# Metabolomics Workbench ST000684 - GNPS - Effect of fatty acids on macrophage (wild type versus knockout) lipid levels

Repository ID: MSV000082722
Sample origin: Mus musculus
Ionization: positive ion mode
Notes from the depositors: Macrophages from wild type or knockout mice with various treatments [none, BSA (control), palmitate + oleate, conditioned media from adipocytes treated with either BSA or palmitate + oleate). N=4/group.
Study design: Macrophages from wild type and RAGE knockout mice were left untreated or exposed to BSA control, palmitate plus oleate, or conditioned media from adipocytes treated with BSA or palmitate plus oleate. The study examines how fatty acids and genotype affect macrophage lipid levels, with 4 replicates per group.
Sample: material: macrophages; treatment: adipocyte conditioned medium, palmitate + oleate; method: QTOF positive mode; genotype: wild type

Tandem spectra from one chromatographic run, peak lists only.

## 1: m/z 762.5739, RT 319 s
>70% | 704.523
30-70% | 762.571
10-30% | 184.073
<10% | 339.289 577.512 603.531 621.543

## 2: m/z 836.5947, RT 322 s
>70% | 651.526 778.538
30-70% | 836.595
10-30% | 184.073 649.520 650.518
<10% | 341.306 385.279 516.309 576.502 649.484 650.546 754.541 776.465 777.526 792.511 818.573 818.605 818.632

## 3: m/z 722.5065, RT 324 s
>70% | 184.071 537.487
30-70% | 722.496
10-30% | 185.075 362.244
<10% | 124.999 361.276 550.492 692.517 712.541 714.525

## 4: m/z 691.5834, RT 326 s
>70% | 184.073
30-70% | 185.076
10-30% | 186.078 413.266
<10% | 125.001 301.141 673.556

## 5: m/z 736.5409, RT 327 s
>70% | 551.496 595.471
10-30% | 184.073 547.476 549.490 550.484
<10% | 219.206 311.260 359.255 423.245 476.322 550.505 553.487 618.167 677.440 677.488 678.531 692.500 719.542

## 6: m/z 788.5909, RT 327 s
>70% | 730.539
10-30% | 184.073 788.591
<10% | 599.503

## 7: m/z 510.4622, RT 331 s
>70% | 510.462
10-30% | 59.063 469.331 493.462
<10% | 104.104 117.067 119.025 149.025 151.141 163.143 167.108 184.073 212.235 215.131 223.096 279.171 338.341 375.359 428.394 442.184 443.382 450.355 450.437 452.251 452.406 452.429 457.427 461.403 475.355 475.446 475.480 492.429 492.458 493.303 493.389 493.412

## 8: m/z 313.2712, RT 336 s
>70% | 313.273
30-70% | 91.055 149.023
10-30% | 205.086
<10% | 57.033 57.072 65.040 69.075 71.085 81.070 85.100 95.086 97.102 117.101 121.030 121.104 123.122 173.146 229.154 239.060 239.074 239.230 239.242 257.244

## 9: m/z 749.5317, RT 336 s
>70% | 313.274 339.290 749.523
30-70% | 564.503
<10% | 184.075 257.249 311.259 338.210 341.307 550.495 563.503 577.521 691.560 713.507 719.555 731.515 731.562

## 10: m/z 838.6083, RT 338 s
>70% | 780.553
10-30% | 184.073 838.604
<10% | 652.536 653.540 697.513

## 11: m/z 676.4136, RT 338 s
>70% | 676.413
30-70% | 423.234
10-30% | 119.086 345.185 541.310 616.174
<10% | 91.057 171.119 184.073 197.081 267.138 282.275 305.155 463.273 535.442 535.472 535.494 557.153 581.344 616.223 641.474 658.638 659.389 659.425 659.473 659.564 674.262

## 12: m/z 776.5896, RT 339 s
>70% | 339.290 340.294 718.539
10-30% | 184.074 758.539
<10% | 591.551 604.541 740.532 759.364

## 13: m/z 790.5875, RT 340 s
>70% | 790.587
30-70% | 601.517
10-30% | 184.073
<10% | 339.290 605.551 649.516 703.575 732.543 772.525 773.532

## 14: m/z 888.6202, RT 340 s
>70% | 830.570
10-30% | 611.539 888.621
<10% | 184.073 628.526 628.555 828.490 871.571

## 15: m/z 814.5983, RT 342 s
>70% | 756.551 814.596
10-30% | 184.072
<10% | 457.199 476.226 625.512 627.521 629.534 673.514 796.611

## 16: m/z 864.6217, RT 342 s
>70% | 806.573
10-30% | 184.073
<10% | 586.553 587.533 781.535 781.592 803.994 806.513 847.587

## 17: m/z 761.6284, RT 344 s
>70% | 703.576
10-30% | 184.073 761.625
<10% | 576.504 685.565

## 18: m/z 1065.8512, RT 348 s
>70% | 703.576
30-70% | 725.558
10-30% | 184.073 666.487 704.575 726.559 1065.841
<10% | 542.481 542.502 667.476 667.492 685.562 723.045 886.643

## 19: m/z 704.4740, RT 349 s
>70% | 184.073
30-70% | 185.075
10-30% | 686.567
<10% | 86.098 104.108 125.000 166.063 503.502 627.494 702.331

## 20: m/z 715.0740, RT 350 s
>70% | 574.490 706.535
10-30% | 184.072 573.487 707.542
<10% | 666.490 667.483 703.566 704.578

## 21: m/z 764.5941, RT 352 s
>70% | 579.525
30-70% | 623.504
10-30% | 577.520 578.522 706.538
<10% | 184.073

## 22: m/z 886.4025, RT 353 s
>70% | 869.370
10-30% | 751.293 870.372
<10% | 119.086 263.083 277.159 341.130 365.226 395.237 459.208 515.138 539.175 555.169 633.215 673.246 713.277 791.325 866.594 871.072 871.309 871.746 886.397

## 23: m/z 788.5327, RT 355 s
>70% | 603.536
30-70% | 788.542
10-30% | 647.503
<10% | 265.255 339.291 352.285 361.274

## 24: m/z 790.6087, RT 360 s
>70% | 732.554
10-30% | 184.073 790.602
<10% | 369.350 604.538 605.542 649.519

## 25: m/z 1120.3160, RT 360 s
>70% | 754.535
30-70% | 1120.313
10-30% | 695.458 755.539
<10% | 498.333 549.482 571.449 571.467 627.537 696.448 696.485 727.535 732.537 732.563 733.541 733.562 746.581 756.540 776.553

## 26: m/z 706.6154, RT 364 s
>70% | 184.073
10-30% | 185.076
<10% | 86.098 125.000 565.536 704.328

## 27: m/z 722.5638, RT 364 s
>70% | 361.273
30-70% | 184.073 362.246 581.492
10-30% | 185.076 387.287
<10% | 186.079 203.180 264.269 269.229 336.228 436.281 484.286 537.522 704.499

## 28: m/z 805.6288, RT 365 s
>70% | 184.073 622.483 746.480
10-30% | 621.484
<10% | 146.980 313.272 577.518 600.510 620.606 651.536 718.587 745.474

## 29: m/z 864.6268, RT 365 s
>70% | 540.530 679.567 806.572
30-70% | 522.526
10-30% | 184.070 782.561
<10% | 266.267 266.278 284.292 302.309 339.284 504.504 577.516 587.543 604.501 604.526 604.556 653.545 702.579 721.574 723.535 781.572 782.596 804.533 846.628 846.657

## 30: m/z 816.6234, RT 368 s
>70% | 758.571
10-30% | 184.073 816.615
<10% | 627.533 631.551

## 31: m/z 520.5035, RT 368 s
>70% | 264.267 520.506
10-30% | 282.278
<10% | 252.270 256.256 256.267 490.486 490.505 502.500 518.852

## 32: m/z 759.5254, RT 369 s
>70% | 184.073
30-70% | 185.075
10-30% | 757.150
<10% | 86.097 125.000 166.063 184.962 497.343 576.504

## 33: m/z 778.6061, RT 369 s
>70% | 720.552
30-70% | 593.553 637.518
10-30% | 184.073 623.503 758.565
<10% | 339.293 340.292 341.305 342.312 549.493 550.494 579.515 591.541 592.532 691.504 760.561

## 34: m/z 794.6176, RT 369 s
>70% | 339.290 341.305
30-70% | 777.561
10-30% | 184.072 759.553
<10% | 185.076 186.078 265.255 340.293 605.550 625.511 741.562 758.575 780.557 781.563 784.576

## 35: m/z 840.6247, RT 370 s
>70% | 655.557 782.570
10-30% | 653.549 654.553
<10% | 184.073 699.533 783.576

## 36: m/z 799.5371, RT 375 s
>70% | 575.501
10-30% | 184.072
<10% | 185.077 225.100 361.280 386.280 388.285 391.288 392.274 413.272 573.663 576.509 599.489 599.510 600.483 600.512 613.528 614.528 614.559 623.491 627.522 658.517 658.544 698.510 716.560 740.527 740.551 741.511 741.533 746.551 768.535 768.568 781.589 784.595 792.587 797.097

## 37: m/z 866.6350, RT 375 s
>70% | 808.585
30-70% | 866.631
10-30% | 184.073

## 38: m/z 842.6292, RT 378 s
>70% | 842.625
10-30% | 184.072 784.585
<10% | 125.000 839.930

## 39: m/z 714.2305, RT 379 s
>70% | 573.491
10-30% | 184.074 534.529 696.559
<10% | 123.113 135.117 264.273 265.250 278.275 278.289 351.251 352.254 361.272 363.274 363.294 364.288 419.237 475.271 485.278 534.546 552.549 571.519 599.483 599.506 599.521 655.461 679.481 696.600 697.449 712.221

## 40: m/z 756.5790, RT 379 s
>70% | 615.557 756.581
10-30% | 184.073
<10% | 329.328 601.508
